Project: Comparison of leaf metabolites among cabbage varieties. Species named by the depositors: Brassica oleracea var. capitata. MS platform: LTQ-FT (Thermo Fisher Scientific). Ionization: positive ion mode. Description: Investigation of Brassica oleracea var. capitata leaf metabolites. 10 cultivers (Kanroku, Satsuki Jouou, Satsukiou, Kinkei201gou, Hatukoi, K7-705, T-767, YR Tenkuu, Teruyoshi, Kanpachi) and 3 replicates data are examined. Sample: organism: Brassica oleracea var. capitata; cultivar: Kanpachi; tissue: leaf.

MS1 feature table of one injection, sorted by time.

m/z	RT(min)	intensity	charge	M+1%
518.324	36.94	7.9e4	1	20
378.039	37.03	5.2e4	-	-
235.180	37.15	4.6e5	1	22
380.032	37.24	1.7e5	1	19
253.086	37.53	6.7e4	1	20
518.324	37.56	1.3e5	1	15
236.184	37.59	9.8e4	-	-
376.042	37.59	5.3e4	-	-
379.038	37.79	8.8e4	-	-
377.041	37.82	1.1e5	-	-
540.946	37.98	8.3e4	-	-
378.039	37.98	5.1e4	-	-
236.184	38.04	9.7e4	1	7
235.180	38.14	4.7e5	-	-
540.612	38.27	1.2e5	3	69
1118.722	38.43	2.0e5	-	-
469.353	38.43	6.5e4	-	-
235.180	38.56	4.7e5	-	-
235.180	38.76	4.8e5	-	-
380.032	38.76	1.9e5	-	-
380.032	39.01	1.7e5	-	-
380.032	39.18	1.8e5	-	-
236.184	39.18	1.1e5	-	-
376.042	39.18	5.3e4	-	-
469.353	39.21	6.1e4	-	-
1120.728	39.27	5.1e4	-	-
235.180	39.40	4.8e5	1	23
377.041	39.43	1.2e5	-	-
376.043	39.43	5.5e4	1	17
469.353	39.50	5.6e4	-	-
235.180	39.62	5.0e5	1	19
236.184	39.72	1.1e5	-	-
469.353	39.75	5.7e4	-	-
609.291	39.88	5.0e4	-	-
520.339	39.92	9.5e4	1	28
376.043	40.05	5.5e4	-	-
378.035	40.08	6.2e5	-	-
380.032	40.11	1.9e5	1	19
236.184	40.14	1.2e5	-	-
236.184	40.33	1.1e5	-	-
380.032	40.42	1.8e5	-	-
432.238	40.51	6.0e5	1	22
415.211	40.51	4.4e5	1	18
532.290	40.51	1.8e5	1	32
846.443	40.51	1.6e5	1	60
790.242	40.51	1.4e5	1	39
1023.485	40.51	1.0e5	1	55
415.208	40.51	6.9e4	-	-
649.385	40.51	5.2e4	1	54
446.253	40.51	4.7e4	-	-
376.043	40.54	5.5e4	1	21
432.225	40.54	5.4e4	1	20
599.409	40.57	4.7e4	1	38
235.180	40.82	5.0e5	1	24
376.042	40.85	6.1e4	-	-
236.184	40.92	1.0e5	-	-
338.341	40.92	9.6e4	-	-
380.032	40.95	1.9e5	1	19
377.041	40.95	1.2e5	-	-
378.035	40.98	6.3e5	-	-
469.353	40.98	5.5e4	-	-
235.183	41.23	8.0e4	-	-
454.292	41.23	5.7e4	1	43
235.180	41.30	4.7e5	-	-
338.341	41.30	1.1e5	1	29
380.032	41.36	1.8e5	-	-
378.035	41.52	6.5e5	-	-
380.032	41.52	1.9e5	1	18
778.538	41.61	9.1e4	1	52
380.032	41.65	1.8e5	-	-
540.946	41.65	8.7e4	-	-
376.043	41.65	5.9e4	-	-
496.339	41.83	1.1e5	1	24
380.032	41.86	1.9e5	-	-
707.464	41.96	7.9e4	-	-
235.180	41.99	5.2e5	-	-
377.041	41.99	1.3e5	-	-
376.043	41.99	6.7e4	-	-
236.184	42.12	1.1e5	-	-
379.038	42.31	1.0e5	-	-
376.042	42.31	6.3e4	-	-
469.353	42.34	5.2e4	-	-
380.032	42.44	1.8e5	-	-
236.184	42.44	1.2e5	-	-
235.176	42.66	8.3e4	-	-
380.032	42.72	1.8e5	-	-
235.180	42.79	5.2e5	-	-
380.032	42.85	1.8e5	1	23
376.043	42.85	5.8e4	-	-
338.341	42.91	5.2e4	-	-
236.184	43.01	1.1e5	-	-
380.032	43.04	1.9e5	1	18
236.184	43.17	1.1e5	-	-
235.176	43.20	8.4e4	-	-
235.180	43.33	5.2e5	-	-
621.271	43.42	7.1e4	1	43
932.631	43.42	7.1e4	-	-
235.180	43.52	5.4e5	-	-
782.570	43.52	6.9e4	-	-
376.042	43.52	6.3e4	-	-
380.032	43.55	1.9e5	1	23
378.035	43.71	6.6e5	-	-
377.041	43.71	1.2e5	-	-
469.353	43.71	5.1e4	-	-
236.184	43.74	1.3e5	-	-
378.035	43.90	6.5e5	-	-
235.180	43.90	5.5e5	-	-
380.032	43.93	2.0e5	-	-
376.043	43.93	6.3e4	1	22
236.184	44.28	1.1e5	-	-
378.035	44.32	6.4e5	1	15
377.041	44.32	1.3e5	-	-
379.038	44.44	8.2e4	-	-
378.035	44.54	6.7e5	-	-
954.558	44.57	5.3e4	1	57
938.592	44.64	5.0e4	-	-
236.184	44.70	1.3e5	-	-
613.482	44.73	5.0e5	1	30
954.615	44.73	4.4e5	1	52
775.536	44.73	1.5e5	1	47
380.032	44.76	2.0e5	-	-
377.041	44.76	1.3e5	-	-
236.184	44.76	1.0e5	-	-
937.589	44.79	9.0e4	-	-
236.184	44.99	1.1e5	-	-
378.035	45.02	6.7e5	-	-
235.180	45.21	5.9e5	-	-
380.032	45.24	2.2e5	1	17
378.035	45.50	7.2e5	-	-
236.184	45.50	1.3e5	-	-
376.042	45.53	7.0e4	1	16
378.035	45.69	6.9e5	-	-
716.567	45.69	1.3e5	1	34
236.184	46.01	1.2e5	1	6
378.035	46.04	7.0e5	-	-
380.032	46.07	2.1e5	1	19
756.554	46.07	8.1e4	-	-
235.180	46.29	5.5e5	-	-
380.032	46.32	1.9e5	-	-
376.043	46.32	6.5e4	-	-
377.041	46.41	1.4e5	-	-
378.035	46.66	6.6e5	-	-
380.032	46.85	2.1e5	1	21
378.035	46.88	6.8e5	-	-
378.035	47.10	6.7e5	-	-
235.180	47.10	5.5e5	-	-
378.035	47.25	6.8e5	-	-
235.180	47.25	5.8e5	1	20
377.041	47.28	1.4e5	-	-
378.035	47.37	7.0e5	-	-
380.032	47.46	2.1e5	-	-
236.184	47.46	1.4e5	-	-
235.180	47.70	5.8e5	1	22
378.035	47.72	7.1e5	-	-
380.032	47.72	2.1e5	-	-
380.032	47.85	2.0e5	1	22
235.180	47.97	5.8e5	-	-
380.032	47.97	2.0e5	-	-
554.176	48.12	6.2e4	-	-
378.035	48.15	7.2e5	-	-
380.032	48.18	2.1e5	-	-
236.184	48.34	1.2e5	-	-
380.032	48.46	2.3e5	-	-
378.035	48.53	7.7e5	-	-
716.567	48.62	4.0e5	1	42
236.184	48.65	1.2e5	-	-
378.035	48.90	7.3e5	-	-
235.180	48.90	6.1e5	-	-
380.032	48.90	2.1e5	-	-
1123.715	48.96	5.2e4	-	-
235.180	49.26	5.7e5	-	-
378.035	49.35	7.6e5	-	-
380.032	49.38	2.4e5	1	19
540.612	49.38	6.0e4	-	-
377.041	49.41	1.4e5	-	-
236.184	49.47	1.4e5	-	-
403.232	49.49	1.8e5	1	22
236.184	49.65	1.2e5	1	6
378.035	49.77	7.9e5	1	14
235.180	49.77	6.3e5	-	-
1355.779	49.77	8.0e4	1	83
764.531	49.80	4.7e5	1	56
377.041	49.80	1.4e5	1	7
769.487	49.83	9.5e4	-	-
764.492	49.83	6.1e4	1	54
585.451	49.86	5.3e5	1	38
747.505	49.86	1.8e5	1	56
764.515	49.95	5.5e4	-	-
377.041	49.98	1.4e5	-	-
379.038	49.98	1.1e5	-	-
236.184	49.98	1.1e5	-	-
380.032	50.01	2.3e5	-	-
377.041	50.11	1.4e5	-	-
380.032	50.23	2.2e5	-	-
377.041	50.23	1.4e5	-	-
378.035	50.26	7.7e5	-	-
236.184	50.32	1.3e5	-	-
732.529	50.51	1.3e5	1	39
1464.121	50.51	5.0e4	1	71
732.562	50.54	1.1e6	1	42
780.554	50.54	8.9e4	-	-
380.032	50.57	2.3e5	-	-
732.580	50.57	9.0e4	-	-
628.195	50.69	7.5e4	-	-
381.035	50.72	4.7e4	-	-
378.035	50.79	8.3e5	-	-
235.180	50.82	6.1e5	1	21
378.035	50.94	8.1e5	-	-
377.041	50.94	1.5e5	-	-
379.038	51.02	1.1e5	-	-
724.492	51.02	6.0e4	1	42
768.563	51.05	9.0e4	1	51
380.032	51.14	2.5e5	-	-
378.035	51.20	8.5e5	-	-
1124.721	51.20	5.2e4	-	-
235.180	51.32	6.4e5	1	23
378.035	51.39	8.7e5	-	-
732.530	51.45	9.1e4	-	-
732.580	51.45	6.6e4	-	-
732.562	51.48	8.4e5	1	39
236.184	51.48	1.4e5	-	-
381.035	51.48	5.1e4	-	-
378.035	51.51	8.7e5	1	16
540.612	51.54	4.9e4	-	-
377.041	51.63	1.6e5	-	-
236.184	51.72	1.5e5	1	7
376.038	51.79	1.1e6	-	-
378.035	51.79	9.2e5	-	-
380.032	51.79	2.8e5	1	18
376.034	51.84	1.4e5	-	-
308.000	51.90	5.2e4	-	-
235.180	51.93	7.3e5	1	23
380.032	51.99	2.7e5	-	-
391.284	51.99	1.2e5	1	36
236.184	52.04	1.3e5	-	-
377.041	52.10	1.6e5	-	-
308.000	52.10	5.1e4	-	-
956.631	52.18	1.2e5	1	52
377.043	52.21	1.2e5	-	-
378.035	52.27	8.3e5	-	-
381.035	52.27	5.2e4	-	-
235.180	52.29	6.4e5	-	-
1105.668	52.38	5.3e4	-	-
842.673	52.44	1.8e5	1	46
378.044	52.44	7.3e4	-	-
1215.565	52.62	5.4e4	1	83
1141.660	52.64	5.2e4	-	-
607.291	52.67	3.0e6	1	42
608.307	52.67	9.4e4	-	-
607.313	52.69	1.1e5	1	48
794.578	52.69	8.2e4	-	-
1213.579	52.69	7.1e4	1	80
607.268	52.72	3.3e5	1	33
724.372	52.72	1.5e5	1	45
607.249	52.77	8.7e4	-	-
376.038	52.79	8.2e5	-	-
380.032	52.89	2.0e5	-	-
1123.680	52.97	1.1e6	1	67
1139.654	52.97	1.6e5	1	73
377.041	53.09	1.4e5	-	-
727.363	53.14	2.6e5	1	20
1126.690	53.14	7.3e4	-	-
380.032	53.17	2.1e5	-	-
236.184	53.19	1.3e5	-	-
235.165	53.19	5.6e4	-	-
378.035	53.24	7.4e5	-	-
308.000	53.24	4.8e4	-	-
816.657	53.29	8.6e4	1	51
495.114	53.29	5.6e4	-	-
726.326	53.37	8.0e4	-	-
726.360	53.42	7.1e5	-	-
235.180	53.42	5.7e5	-	-
377.041	53.42	1.4e5	-	-
236.184	53.49	1.0e5	-	-
1125.686	53.65	2.7e5	-	-
1123.607	53.65	1.3e5	-	-
1123.753	53.65	5.0e4	-	-
379.038	53.67	9.8e4	-	-
235.166	53.67	7.2e4	-	-
1124.721	53.67	5.8e4	-	-
495.114	53.67	5.2e4	-	-
236.184	53.70	1.4e5	-	-
378.035	53.80	7.1e5	-	-
380.032	53.80	2.1e5	1	18
235.165	53.83	6.9e4	1	19
235.180	53.86	6.1e5	1	6
1124.610	53.86	8.2e4	-	-
377.041	54.04	1.3e5	-	-
235.180	54.13	5.9e5	-	-
377.041	54.26	1.3e5	-	-
766.547	54.43	1.5e5	1	50
236.184	54.43	1.3e5	-	-
235.180	54.58	6.1e5	1	18
378.035	54.61	6.5e5	-	-
1124.721	54.64	5.0e4	-	-
236.184	54.72	1.2e5	-	-
377.041	54.78	1.3e5	-	-
378.035	54.83	6.3e5	-	-
235.180	54.83	5.7e5	1	23
842.672	54.94	5.0e4	-	-
380.032	55.05	5.2e5	1	17
376.042	55.05	1.9e5	-	-
609.237	55.05	8.0e4	-	-
376.046	55.05	7.8e4	-	-
609.280	55.08	2.8e6	1	28
376.038	55.08	2.0e6	1	15
810.416	55.08	9.7e5	2	88
235.180	55.08	9.3e5	1	21
540.612	55.08	7.8e5	3	73
1101.697	55.08	4.2e5	1	65
810.938	55.08	6.0e4	-	-
609.269	55.11	1.6e5	-	-
609.291	55.11	1.5e5	-	-
625.276	55.11	6.6e4	1	33
818.915	55.11	6.4e4	-	-
1080.553	55.13	5.0e4	-	-
235.180	55.19	6.3e5	-	-
810.373	55.19	1.6e5	2	81
308.000	55.21	7.9e5	1	14
810.399	55.21	1.9e5	2	81
307.998	55.21	1.3e5	-	-
811.920	55.21	1.1e5	-	-
1361.262	55.21	8.4e4	-	-
309.991	55.21	7.7e4	-	-
818.414	55.21	7.3e4	-	-
1114.553	55.21	5.0e4	2	109
235.180	55.29	3.8e5	1	18
308.003	55.29	8.0e4	-	-
311.995	55.31	1.9e5	1	16
309.004	55.31	9.2e4	1	6
236.184	55.51	5.2e4	-	-
311.001	55.62	6.1e4	-	-
376.039	55.74	7.3e4	1	25
265.954	55.74	5.8e4	-	-
267.951	55.77	6.0e4	-	-
311.995	55.80	1.7e5	1	20
376.038	55.80	1.1e5	1	16
609.293	55.80	1.1e5	-	-
236.184	55.80	4.7e4	-	-
308.001	55.82	5.6e5	1	16
1101.671	55.82	6.7e4	1	65
308.001	55.95	5.6e5	-	-
235.179	56.08	5.3e4	-	-
309.004	56.16	8.4e4	-	-
267.951	56.16	6.0e4	-	-
235.180	56.24	2.4e5	-	-
265.954	56.24	6.0e4	-	-
235.179	56.24	5.4e4	-	-
267.951	56.24	5.1e4	-	-
308.002	56.29	3.9e5	-	-
311.002	56.29	5.3e4	-	-
235.180	56.44	2.6e5	1	21
311.001	56.44	9.2e4	-	-
378.035	56.44	9.0e4	-	-
309.004	56.44	8.5e4	-	-
311.995	56.47	1.6e5	1	16
540.612	56.47	6.9e4	3	76
267.951	56.47	6.4e4	-	-
265.954	56.47	5.7e4	-	-
308.002	56.55	3.1e5	-	-
376.039	56.63	5.1e4	-	-
308.001	56.73	5.3e5	-	-
540.612	56.73	5.1e4	-	-
311.995	56.92	1.3e5	-	-
311.001	56.94	5.9e4	-	-
